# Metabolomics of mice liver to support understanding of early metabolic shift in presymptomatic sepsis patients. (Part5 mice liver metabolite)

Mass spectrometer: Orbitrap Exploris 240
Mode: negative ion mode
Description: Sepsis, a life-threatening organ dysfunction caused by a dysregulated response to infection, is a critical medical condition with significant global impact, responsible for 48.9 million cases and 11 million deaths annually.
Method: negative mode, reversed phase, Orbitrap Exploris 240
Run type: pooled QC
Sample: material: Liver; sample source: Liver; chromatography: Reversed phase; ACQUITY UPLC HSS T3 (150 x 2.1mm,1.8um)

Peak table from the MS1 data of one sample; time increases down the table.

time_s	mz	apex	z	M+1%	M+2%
268	219.081	2.4e5	-	-	-
268	205.840	2.2e5	-	-	-
268	308.162	2.2e5	-	-	-
268	180.900	2.1e5	-	-	-
268	170.871	1.6e5	-	-	-
268	126.881	1.5e5	-	-	-
268	157.872	1.5e5	-	-	-
268	180.973	1.3e5	-	-	-
268	136.863	1.2e5	-	-	-
268	161.850	1.0e5	-	-	-
268	172.868	1.0e5	-	-	-
268	128.878	9.6e4	-	-	-
268	326.830	9.2e4	-	-	-
268	164.836	8.3e4	-	-	-
268	187.861	8.1e4	-	-	-
268	211.918	7.4e4	-	-	-
268	197.890	6.9e4	-	-	-
268	138.907	6.5e4	-	-	-
268	248.887	6.5e4	-	-	-
268	187.874	6.3e4	-	-	-
268	182.897	6.3e4	-	-	-
268	453.786	6.2e4	1	21	-
268	238.858	6.1e4	-	-	-
268	170.833	5.9e4	-	-	-
268	213.873	5.8e4	-	-	-
268	353.975	5.6e4	-	-	-
268	193.877	5.3e4	-	-	-
268	267.146	5.2e4	-	-	-
268	153.900	5.2e4	-	-	-
268	210.885	5.0e4	-	-	-
268	283.104	4.9e4	-	-	-
268	258.916	4.8e4	-	-	-
268	159.869	4.8e4	-	-	-
268	168.836	4.6e4	-	-	-
268	172.830	4.1e4	-	-	-
268	163.929	4.0e4	-	-	-
268	92.920	3.9e4	-	-	-
269	162.839	2.5e5	-	-	-
269	246.965	3.9e4	-	-	-
269	258.182	3.9e4	-	-	-
270	103.040	2.1e5	-	-	-
271	664.057	2.2e5	-	-	-
271	232.931	2.0e5	1	16	-
271	616.162	2.0e5	1	33	-
271	188.941	1.5e5	1	13	-
271	633.128	1.4e5	1	36	-
271	343.995	1.2e5	1	17	-
271	229.937	1.0e5	-	-	-
271	185.947	9.0e4	-	-	-
271	764.989	8.0e4	1	41	62
271	143.952	7.9e4	-	-	-
271	175.942	7.6e4	-	-	-
271	157.931	7.4e4	-	-	-
271	68.017	7.2e4	-	-	-
271	299.919	7.0e4	-	-	-
271	111.009	6.9e4	-	-	-
271	649.093	6.3e4	-	-	-
271	687.047	6.1e4	-	-	-
271	711.071	5.9e4	-	-	-
271	663.068	5.5e4	-	-	-
271	186.934	4.7e4	-	-	-
271	189.940	4.6e4	-	-	-
272	247.962	2.0e5	-	-	-
272	219.009	4.1e4	-	-	-
272	369.099	2.9e5	1	17	-
272	237.934	1.7e5	-	-	-
272	227.905	1.1e5	-	-	-
272	375.182	9.8e4	-	-	-
272	229.902	6.1e4	-	-	-
272	239.931	5.5e4	-	-	-
273	521.284	9.5e4	1	29	-
273	320.092	5.1e4	-	-	-
273	344.031	4.2e4	-	-	-
274	296.956	3.0e5	1	9	10
274	313.959	2.0e5	-	-	-
274	108.020	1.9e5	-	-	-
274	286.928	1.2e5	-	-	-
274	303.930	1.1e5	-	-	-
274	276.899	1.0e5	-	-	-
274	152.023	9.7e4	-	-	-
274	337.960	8.0e4	-	-	-
274	341.954	6.6e4	-	-	-
274	250.951	6.6e4	-	-	-
274	278.896	5.9e4	-	-	-
274	318.938	5.5e4	-	-	-
274	303.913	5.1e4	-	-	-
274	364.981	5.0e4	-	-	-
274	396.881	4.6e4	-	-	-
274	150.018	4.1e4	-	-	-
274	293.901	4.0e4	-	-	-
274	248.925	1.9e5	-	-	-
274	197.902	1.9e5	-	-	-
274	315.204	1.7e5	-	-	-
274	250.922	1.5e5	-	-	-
274	293.885	4.7e4	-	-	-
274	442.887	4.2e4	-	-	-
275	127.870	3.1e5	-	-	-
275	137.899	2.8e5	-	-	-
275	395.205	1.9e5	-	-	-
275	205.840	1.6e5	-	-	-
